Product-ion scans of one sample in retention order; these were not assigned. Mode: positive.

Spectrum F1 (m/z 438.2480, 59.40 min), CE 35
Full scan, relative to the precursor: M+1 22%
189.181 2
208.181 2
222.216 3
236.201 2
245.170 3
263.140 3
273.254 3
274.337 8
292.229 86
298.193 2
302.310 6
320.292 4
363.890 2
372.829 3
391.302 4
392.379 5
420.276 100
428.659 4

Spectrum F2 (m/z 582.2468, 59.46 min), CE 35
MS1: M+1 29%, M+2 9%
177.057 3
179.080 1
257.319 1
274.209 4
275.161 2
288.190 3
306.053 13
308.194 2
324.202 10
350.203 5
417.247 3
435.251 100
453.137 19
507.326 13
538.399 6
563.288 3
564.282 17
565.333 2

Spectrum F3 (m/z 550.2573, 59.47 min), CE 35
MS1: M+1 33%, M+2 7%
372.315 100
373.259 30
475.345 1
493.346 1

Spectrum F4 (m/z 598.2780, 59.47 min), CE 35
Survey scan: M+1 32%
273.150 5
274.171 6
291.149 4
323.185 4
348.229 6
402.297 4
419.264 12
420.309 4
451.310 61
452.346 15
469.267 16
505.338 9
523.357 5
548.321 13
562.375 6
566.227 4
580.311 100
581.325 25

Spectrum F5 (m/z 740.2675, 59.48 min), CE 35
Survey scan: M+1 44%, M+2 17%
415.356 9
418.392 5
421.380 7
433.279 29
441.249 3
443.230 4
447.332 6
467.233 5
490.412 3
508.301 5
565.382 4
575.286 9
593.340 100
611.326 47
647.262 10
665.458 20
704.282 10
722.253 73

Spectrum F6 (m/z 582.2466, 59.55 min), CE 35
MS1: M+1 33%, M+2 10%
176.936 2
257.156 3
274.027 5
275.179 3
288.076 2
299.281 4
306.100 12
308.144 2
324.102 11
350.197 4
417.355 4
435.254 100
453.122 18
507.355 14
520.426 2
538.432 10
563.615 4
564.313 20

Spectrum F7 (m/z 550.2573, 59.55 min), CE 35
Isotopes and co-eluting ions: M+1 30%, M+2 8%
372.317 100
475.238 2
493.386 2

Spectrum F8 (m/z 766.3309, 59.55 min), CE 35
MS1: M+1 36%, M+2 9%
276.182 5
316.271 6
327.285 6
344.386 7
345.273 18
379.180 9
455.308 7
473.300 20
474.292 16
491.370 12
584.001 5
601.356 69
602.301 11
619.355 79
637.404 17
704.540 12
730.332 6
748.387 100

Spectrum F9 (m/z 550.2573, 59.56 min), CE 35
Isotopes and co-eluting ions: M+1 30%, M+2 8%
372.306 100
373.299 31
475.456 1
493.394 1

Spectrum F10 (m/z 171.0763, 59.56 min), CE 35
71.972 5
77.012 1
83.079 1
84.064 2
89.032 32
109.114 4
110.980 4
112.953 3
124.912 4
125.994 15
129.940 100
135.104 3
141.083 2
141.833 1
142.967 12
152.988 39
154.060 8
155.858 3

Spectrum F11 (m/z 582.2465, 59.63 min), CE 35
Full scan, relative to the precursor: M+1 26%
176.991 3
257.295 3
274.196 5
275.234 4
288.172 3
299.205 4
306.031 17
308.176 4
324.036 15
350.210 5
417.220 5
435.250 100
453.321 25
507.295 18
520.393 4
538.485 18
563.658 7
564.340 28

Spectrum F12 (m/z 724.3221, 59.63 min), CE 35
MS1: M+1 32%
319.213 10
400.482 7
402.182 9
417.206 100
466.318 8
467.361 21
547.387 22
566.371 23
576.513 7
595.157 76
649.361 30
663.252 9
664.333 10
695.477 14
699.187 6
705.479 28
706.454 64
710.216 7

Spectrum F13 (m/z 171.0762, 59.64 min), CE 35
72.088 3
84.016 2
89.049 35
92.929 1
100.039 1
108.977 4
111.128 7
113.069 1
125.098 6
126.012 18
128.964 8
130.022 100
135.165 1
142.990 13
153.055 32
154.021 9
155.992 1

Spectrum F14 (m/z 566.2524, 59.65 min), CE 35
178.983 4
271.100 9
272.110 8
274.174 11
308.243 2
334.127 3
388.420 4
401.390 11
404.323 2
419.258 100
433.001 3
434.211 7
436.416 6
437.235 17
473.404 6
491.288 8
530.355 2
548.251 75

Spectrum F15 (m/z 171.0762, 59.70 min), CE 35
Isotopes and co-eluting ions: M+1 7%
71.996 6
83.972 2
88.961 32
109.004 3
110.963 6
112.893 2
114.937 2
124.989 5
126.075 14
128.883 7
129.986 100
135.000 3
140.986 2
143.024 13
147.826 2
153.078 35
153.988 5
155.978 3

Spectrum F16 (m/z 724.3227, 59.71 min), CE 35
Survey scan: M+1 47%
308.240 5
400.442 5
417.350 96
449.153 11
467.491 6
492.268 26
566.427 10
577.462 7
595.265 100
613.354 6
646.716 7
649.508 29
663.343 8
664.305 11
688.272 6
696.538 5
705.643 21
706.427 31

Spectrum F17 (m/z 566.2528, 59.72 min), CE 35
179.045 4
259.225 4
271.090 12
272.151 8
274.145 7
387.752 2
388.395 7
401.373 16
419.253 82
420.315 4
433.072 5
434.119 6
436.373 4
437.321 15
473.354 10
491.253 11
530.431 4
548.265 100

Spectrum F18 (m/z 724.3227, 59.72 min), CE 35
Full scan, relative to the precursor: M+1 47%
417.255 42
418.395 33
450.283 9
492.314 11
493.375 9
521.586 8
566.523 25
578.354 21
595.443 63
596.339 100
638.823 9
650.520 16
680.306 12
688.669 9
689.455 9
693.305 9
706.508 40
707.363 40

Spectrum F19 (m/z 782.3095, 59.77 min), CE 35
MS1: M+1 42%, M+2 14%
479.227 1
509.346 2
532.379 2
550.255 5
560.346 14
561.320 1
578.339 26
635.353 100
636.358 4
653.333 87
689.288 2
707.322 23
763.788 2
764.509 6

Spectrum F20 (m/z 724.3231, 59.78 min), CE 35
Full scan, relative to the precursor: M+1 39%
417.307 59
431.278 3
449.175 8
484.269 3
492.208 11
538.418 3
548.497 4
566.348 5
577.202 7
594.749 8
595.392 100
648.743 5
649.367 18
679.448 5
688.460 7
705.446 9
706.298 27
707.398 4

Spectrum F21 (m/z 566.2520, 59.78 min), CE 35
259.139 4
271.163 6
272.184 8
274.032 4
291.181 5
367.304 5
388.358 8
401.316 10
419.246 56
420.242 9
433.428 4
434.215 5
436.489 7
437.307 15
473.303 10
491.405 9
530.279 4
548.280 100

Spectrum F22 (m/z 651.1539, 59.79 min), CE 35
271.100 100
313.219 1
403.234 3
433.128 6
475.163 1
501.181 2
503.324 3
519.221 67
521.365 3
564.684 1
565.294 5
607.367 1
632.406 6
633.315 3

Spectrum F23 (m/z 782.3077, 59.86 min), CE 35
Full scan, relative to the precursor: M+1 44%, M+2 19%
509.452 1
532.285 2
550.388 3
560.310 12
561.375 1
578.352 25
635.336 100
636.415 3
644.233 2
653.348 85
689.314 3
707.378 22
764.414 8

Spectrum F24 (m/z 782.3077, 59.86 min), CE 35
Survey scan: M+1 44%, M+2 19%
509.401 1
532.514 1
550.319 4
551.405 1
560.342 11
561.326 5
578.327 25
579.303 8
635.390 94
636.390 35
653.364 100
654.346 25
689.305 2
690.320 1
707.359 24
708.423 8
764.370 7
765.499 3

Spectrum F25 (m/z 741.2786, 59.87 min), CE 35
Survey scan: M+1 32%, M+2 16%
341.104 6
433.324 7
434.278 4
449.315 5
508.087 5
565.335 5
566.442 4
570.265 6
575.407 3
593.316 30
594.341 100
611.316 49
612.403 41
665.329 13
666.324 5
705.411 5
722.355 24
723.350 92

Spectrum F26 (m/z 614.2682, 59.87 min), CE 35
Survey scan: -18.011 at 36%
353.369 1
364.286 2
382.139 1
435.171 2
467.274 54
485.105 7
539.274 3
564.338 12
578.320 2
581.344 1
582.490 3
595.561 31
596.373 100

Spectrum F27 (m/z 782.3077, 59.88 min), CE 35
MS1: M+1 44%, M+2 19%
551.534 4
561.327 12
562.347 14
578.322 7
579.295 21
580.254 24
635.464 23
636.409 95
637.409 100
638.497 5
653.422 21
654.367 95
655.326 91
691.466 6
708.413 23
709.305 23
765.444 10
766.451 11

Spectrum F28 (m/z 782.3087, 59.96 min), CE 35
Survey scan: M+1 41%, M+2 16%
361.132 3
479.311 1
490.263 1
509.398 2
532.436 2
550.311 4
560.311 11
561.226 2
578.327 25
635.380 100
636.363 3
653.323 89
689.260 3
707.399 24
764.417 12

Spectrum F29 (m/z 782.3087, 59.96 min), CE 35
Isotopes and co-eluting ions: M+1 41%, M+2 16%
361.207 4
490.402 3
509.361 2
532.365 2
550.375 4
560.332 11
561.321 5
578.283 25
579.350 9
635.403 100
636.397 41
653.370 99
654.349 35
689.308 3
707.380 24
708.382 10
764.430 13
765.439 6

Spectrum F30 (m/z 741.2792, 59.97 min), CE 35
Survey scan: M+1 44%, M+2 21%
259.166 3
320.119 4
433.260 11
435.320 3
449.294 3
508.250 3
565.320 5
570.256 7
593.346 28
594.370 100
611.348 55
612.272 33
647.263 3
665.348 16
666.301 7
705.411 5
722.282 19
723.442 92

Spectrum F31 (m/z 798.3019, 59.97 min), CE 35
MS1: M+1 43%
259.230 2
453.271 2
491.437 2
566.438 5
576.332 11
577.376 3
593.445 7
594.404 23
651.376 58
667.643 3
668.483 17
669.348 100
705.318 2
722.360 3
723.460 12
753.481 3
779.341 2
780.397 17

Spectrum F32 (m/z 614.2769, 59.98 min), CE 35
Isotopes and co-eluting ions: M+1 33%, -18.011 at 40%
308.154 1
337.326 1
382.079 1
435.437 2
467.295 46
484.752 3
485.404 6
539.524 2
564.238 18
582.281 3
595.501 18
596.367 100

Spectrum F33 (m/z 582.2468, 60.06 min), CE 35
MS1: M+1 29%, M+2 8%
191.016 17
229.099 11
245.124 11
257.181 18
275.176 11
291.201 13
306.148 13
309.284 13
311.200 22
332.269 13
360.183 14
365.166 12
417.296 28
435.272 100
453.213 96
489.354 11
507.391 43
564.276 80

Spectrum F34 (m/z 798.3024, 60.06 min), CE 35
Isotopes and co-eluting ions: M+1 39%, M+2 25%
259.242 1
453.415 2
548.345 1
566.403 4
576.312 4
577.328 1
582.463 1
593.154 2
594.361 21
651.329 20
652.303 1
669.274 100
705.346 2
722.696 1
723.400 9
780.403 7

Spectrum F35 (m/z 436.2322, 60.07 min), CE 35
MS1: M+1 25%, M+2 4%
189.136 3
207.230 1
217.136 7
262.300 4
272.326 3
290.190 35
296.165 3
300.296 5
306.248 4
318.185 40
335.265 2
400.242 4
408.376 1
418.262 100

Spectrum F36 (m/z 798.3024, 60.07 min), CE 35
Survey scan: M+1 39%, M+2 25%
453.277 1
566.369 3
567.325 1
576.287 3
577.290 2
582.308 1
594.256 20
595.380 5
651.367 17
652.357 6
669.296 100
670.341 28
705.370 2
723.276 11
724.431 4
780.327 7
781.417 3

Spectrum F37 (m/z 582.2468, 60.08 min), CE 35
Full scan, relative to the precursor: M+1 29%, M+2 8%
190.911 17
229.154 15
245.055 14
257.216 15
275.233 14
291.264 14
309.310 13
311.074 25
365.100 15
417.330 26
435.184 96
436.274 27
453.182 100
454.204 28
489.282 13
507.304 38
564.252 75
565.336 28

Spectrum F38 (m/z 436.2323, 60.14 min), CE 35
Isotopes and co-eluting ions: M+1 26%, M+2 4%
189.198 2
217.169 7
262.282 3
272.220 2
290.256 31
296.094 3
300.302 5
306.250 2
318.254 44
335.223 3
389.170 1
400.345 2
408.423 1
418.322 100

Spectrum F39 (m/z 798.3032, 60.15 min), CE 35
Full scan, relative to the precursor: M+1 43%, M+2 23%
453.306 2
566.251 4
576.337 3
577.174 1
582.442 1
594.224 24
651.325 14
652.343 1
669.265 100
705.363 2
723.286 12
780.389 6

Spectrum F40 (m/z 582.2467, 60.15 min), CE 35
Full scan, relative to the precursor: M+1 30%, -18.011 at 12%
191.014 9
229.101 9
245.123 8
257.186 12
274.152 8
275.151 7
306.082 9
311.239 14
324.152 8
350.230 9
360.302 7
365.210 7
378.341 7
417.274 17
435.299 100
453.200 62
507.272 27
564.261 48

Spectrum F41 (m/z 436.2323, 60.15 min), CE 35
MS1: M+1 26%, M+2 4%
150.072 2
189.144 4
207.088 2
217.141 10
218.232 2
262.243 5
272.206 4
290.214 38
291.221 9
296.164 5
300.232 7
306.224 3
318.218 48
319.208 13
335.152 4
400.356 3
418.304 100
419.293 37

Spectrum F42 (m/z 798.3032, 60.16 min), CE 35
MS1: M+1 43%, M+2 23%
453.361 1
566.334 3
567.431 1
576.278 2
577.307 2
582.393 1
594.327 20
595.393 5
651.381 14
652.368 5
669.335 100
670.337 24
705.290 1
723.316 11
724.408 3
780.425 6
781.442 2

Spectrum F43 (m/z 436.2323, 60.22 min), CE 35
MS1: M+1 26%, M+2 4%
189.185 3
207.094 1
217.143 5
235.188 1
262.245 4
272.314 2
290.198 32
296.231 4
300.291 6
306.235 3
318.281 42
335.356 2
389.234 1
400.322 3
418.318 100

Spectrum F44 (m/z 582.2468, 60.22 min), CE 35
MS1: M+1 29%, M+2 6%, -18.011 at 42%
191.074 2
274.084 8
275.266 2
291.257 3
299.130 2
306.152 2
311.188 2
324.107 2
332.314 2
350.143 5
365.195 2
417.317 3
435.294 100
453.269 25
489.461 2
507.414 15
563.545 2
564.269 13

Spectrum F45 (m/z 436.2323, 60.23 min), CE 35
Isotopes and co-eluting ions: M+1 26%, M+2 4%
189.201 4
217.196 9
218.195 2
235.224 2
262.116 6
272.196 3
290.218 35
291.274 8
296.089 5
300.207 8
301.343 2
306.188 3
318.185 51
319.297 12
335.328 4
400.281 3
418.283 100
419.362 32

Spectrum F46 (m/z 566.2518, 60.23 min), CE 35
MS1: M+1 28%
271.183 2
272.170 1
289.306 1
344.164 1
401.234 3
419.315 9
434.365 2
435.339 8
436.266 27
437.336 14
473.235 3
490.327 6
491.338 4
520.494 1
530.270 1
548.204 100
549.487 2

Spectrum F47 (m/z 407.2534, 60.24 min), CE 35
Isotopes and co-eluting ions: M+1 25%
129.967 36
133.001 1
142.029 17
146.940 2
159.081 100
213.071 10
231.245 20
243.187 46
245.233 4
260.282 3
343.350 2
344.231 1
361.387 1
372.215 4
389.347 73

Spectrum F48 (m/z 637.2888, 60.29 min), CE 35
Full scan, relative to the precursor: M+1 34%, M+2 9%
199.116 8
216.041 15
233.153 7
250.138 8
286.155 4
316.316 11
318.230 4
344.317 4
345.205 11
404.257 14
455.412 5
472.335 45
473.332 20
490.291 67
491.442 11
575.429 6
601.424 5
619.343 100

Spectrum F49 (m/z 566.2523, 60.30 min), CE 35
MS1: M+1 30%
271.095 4
291.201 2
333.140 2
343.400 2
344.328 2
401.247 4
418.455 3
419.293 9
435.247 15
436.211 59
437.371 19
473.155 3
489.547 2
490.333 12
491.388 6
530.368 2
547.577 14
548.328 100

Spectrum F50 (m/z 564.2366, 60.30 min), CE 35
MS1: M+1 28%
257.246 1
269.088 2
289.160 5
332.227 3
343.216 4
417.309 5
418.369 1
435.277 100
489.293 21
546.304 12
547.334 3

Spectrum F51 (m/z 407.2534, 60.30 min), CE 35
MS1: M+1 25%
130.015 37
133.046 1
142.011 17
147.032 1
158.998 100
173.069 2
213.054 12
231.259 22
243.226 46
245.207 4
258.250 2
259.297 3
260.255 2
354.316 1
372.188 3
389.268 61

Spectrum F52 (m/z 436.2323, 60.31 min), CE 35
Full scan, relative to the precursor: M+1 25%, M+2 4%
150.022 1
189.153 4
207.186 2
217.191 8
235.279 1
262.221 5
272.226 3
290.193 34
291.189 5
296.142 4
300.237 6
306.171 3
318.200 49
319.185 7
335.222 4
400.248 3
418.316 100
419.270 21

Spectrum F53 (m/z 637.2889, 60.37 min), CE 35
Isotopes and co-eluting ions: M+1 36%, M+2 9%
198.920 10
216.029 15
233.178 6
249.971 6
273.216 3
316.337 8
344.302 4
345.180 10
404.330 13
445.236 3
455.370 5
472.302 50
473.362 19
490.287 61
491.337 14
575.484 5
601.303 3
619.320 100

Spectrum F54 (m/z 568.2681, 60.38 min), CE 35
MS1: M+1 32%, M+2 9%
203.069 2
243.166 19
372.338 5
403.377 2
421.211 25
438.333 2
439.272 1
447.360 1
475.385 6
493.305 1
505.256 2
532.417 2
533.454 3
550.205 100

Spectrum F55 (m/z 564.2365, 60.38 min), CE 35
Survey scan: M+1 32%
257.204 2
269.104 2
289.239 5
332.304 2
343.327 4
417.333 6
418.323 2
426.117 1
435.264 100
489.253 27
546.310 13
547.347 4

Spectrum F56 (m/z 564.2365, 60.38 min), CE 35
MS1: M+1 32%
271.127 3
272.145 2
289.175 3
290.159 2
344.345 3
388.356 2
401.310 4
418.428 4
419.390 14
435.398 17
436.311 57
437.276 25
473.258 3
490.330 15
491.317 8
530.430 2
547.512 15
548.322 100

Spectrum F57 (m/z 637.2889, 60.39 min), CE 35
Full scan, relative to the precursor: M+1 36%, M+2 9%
199.003 8
216.111 17
233.134 10
250.083 8
316.204 11
345.199 14
404.199 17
455.137 5
472.319 50
473.365 30
474.461 6
490.316 71
491.314 28
508.206 7
575.550 7
602.446 4
619.355 100
620.376 27

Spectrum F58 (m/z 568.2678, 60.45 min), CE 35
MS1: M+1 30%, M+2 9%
203.113 3
243.122 22
372.350 6
403.257 2
404.330 1
421.312 24
430.318 1
439.269 2
475.273 8
505.232 3
532.354 2
533.320 4
549.692 14
550.300 100

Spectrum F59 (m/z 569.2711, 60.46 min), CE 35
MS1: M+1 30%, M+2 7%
202.993 4
243.210 19
244.185 4
372.277 4
373.209 1
403.327 2
421.283 22
422.328 7
439.108 2
475.264 7
476.412 2
505.240 1
532.543 2
533.365 3
534.254 1
550.278 100
551.369 35

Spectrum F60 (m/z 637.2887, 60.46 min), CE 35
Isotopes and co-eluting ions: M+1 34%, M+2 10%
199.124 10
216.073 12
233.109 6
250.184 8
273.245 4
316.203 9
318.364 4
345.275 10
404.382 12
427.338 4
455.394 4
472.296 54
473.304 22
490.281 74
491.417 15
508.247 4
575.569 7
619.292 100

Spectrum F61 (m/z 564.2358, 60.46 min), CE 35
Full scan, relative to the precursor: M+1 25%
257.235 2
269.124 2
289.160 5
332.175 3
343.186 6
386.253 2
417.383 5
418.371 1
426.212 2
435.284 100
454.105 1
461.361 2
489.292 36
501.274 1
502.354 2
536.383 1
546.265 17
547.299 6

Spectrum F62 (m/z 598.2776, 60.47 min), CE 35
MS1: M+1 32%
273.193 5
275.241 2
305.366 2
325.182 4
401.315 3
419.305 22
433.417 2
451.375 52
468.221 2
469.348 6
473.335 5
505.236 5
523.418 4
548.331 23
562.470 2
565.347 8
566.313 50
580.392 100

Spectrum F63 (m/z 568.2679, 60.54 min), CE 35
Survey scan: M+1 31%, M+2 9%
203.114 3
243.152 21
372.341 5
403.316 3
421.250 22
429.946 1
439.278 2
475.331 8
505.054 2
532.290 2
533.425 2
550.234 100

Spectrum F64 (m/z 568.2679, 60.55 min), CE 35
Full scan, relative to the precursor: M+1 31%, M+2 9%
203.088 3
243.169 20
244.191 3
372.304 5
403.302 2
404.349 1
421.252 20
422.279 5
439.249 2
475.301 7
476.290 2
505.284 1
532.380 1
533.424 3
550.302 100
551.381 23

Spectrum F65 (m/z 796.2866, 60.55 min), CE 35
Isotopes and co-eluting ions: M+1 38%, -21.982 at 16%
291.273 4
323.140 2
417.406 3
451.204 8
469.281 6
523.367 6
546.241 7
547.281 2
563.225 5
564.316 17
574.260 27
575.341 6
592.224 60
649.332 100
650.427 3
667.265 100
721.327 12
778.445 8

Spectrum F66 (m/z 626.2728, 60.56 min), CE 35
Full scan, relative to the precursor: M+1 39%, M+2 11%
179.093 1
274.153 5
308.133 2
376.168 2
394.285 3
401.325 3
419.272 21
437.198 2
461.391 2
479.248 100
491.303 1
497.200 24
551.409 15
566.260 4
607.315 3
608.382 5
609.352 1

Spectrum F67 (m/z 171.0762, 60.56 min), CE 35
72.030 3
89.038 31
97.077 1
109.078 6
110.915 4
112.103 2
112.968 3
126.078 12
127.128 2
128.975 8
129.957 100
135.095 3
142.981 13
147.815 1
153.013 38
154.024 8
155.940 3

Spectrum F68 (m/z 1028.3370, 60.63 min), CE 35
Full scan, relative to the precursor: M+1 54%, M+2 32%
404.226 6
532.154 13
538.187 12
566.255 7
607.237 39
661.274 5
673.427 6
718.271 11
736.276 38
806.223 5
863.409 6
881.354 37
899.301 26
935.385 6
953.338 7
966.546 9
992.526 7
1010.375 100

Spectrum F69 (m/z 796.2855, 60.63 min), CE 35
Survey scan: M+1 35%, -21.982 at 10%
291.237 3
417.241 3
451.293 6
469.197 3
505.194 3
523.242 5
546.318 9
547.330 3
563.344 4
564.327 14
574.296 22
575.334 5
592.239 59
649.337 76
650.365 3
667.301 100
721.269 15
778.450 11

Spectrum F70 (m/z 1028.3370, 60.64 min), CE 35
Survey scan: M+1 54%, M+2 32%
404.346 7
532.301 11
538.270 12
607.212 40
661.319 7
718.344 13
736.267 51
806.299 7
863.386 7
881.382 34
882.463 7
899.312 28
935.376 7
953.285 6
966.541 8
992.394 6
1010.346 100
1011.413 25

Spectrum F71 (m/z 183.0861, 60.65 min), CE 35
68.997 4
98.959 3
111.026 3
128.951 10
141.970 3
146.980 61
164.979 100

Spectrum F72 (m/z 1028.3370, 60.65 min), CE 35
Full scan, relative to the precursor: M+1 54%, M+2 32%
538.218 8
539.278 6
607.332 21
608.285 21
609.325 6
736.332 22
737.303 29
738.382 7
807.398 8
882.384 28
883.467 10
900.264 27
901.358 8
936.343 8
954.248 9
967.486 9
1011.406 100
1012.506 32

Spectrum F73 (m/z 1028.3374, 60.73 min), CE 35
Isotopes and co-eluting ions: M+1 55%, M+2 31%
404.250 7
532.259 15
538.286 14
566.204 7
589.297 5
607.308 41
661.270 7
718.309 11
736.303 44
806.310 9
812.355 5
863.534 5
881.369 36
899.339 26
935.333 7
966.456 10
992.478 6
1010.403 100

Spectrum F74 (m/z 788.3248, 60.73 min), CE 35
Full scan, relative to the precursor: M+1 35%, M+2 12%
263.118 7
281.053 9
313.289 5
431.242 33
463.226 7
577.393 18
591.301 14
609.248 55
623.409 24
627.289 65
641.386 44
659.217 93
681.387 14
713.364 68
738.389 14
756.323 100
769.745 6
770.465 19

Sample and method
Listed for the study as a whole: Petroselinum crispum, blank sample
Acquired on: LTQ-FT (Thermo Fisher Scientific)
Run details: tissue: root; organism: Petroselinum crispum; cultivar: Paramount; treatment: cultivation shelf grown
Title: LC-MS analysis of parsley
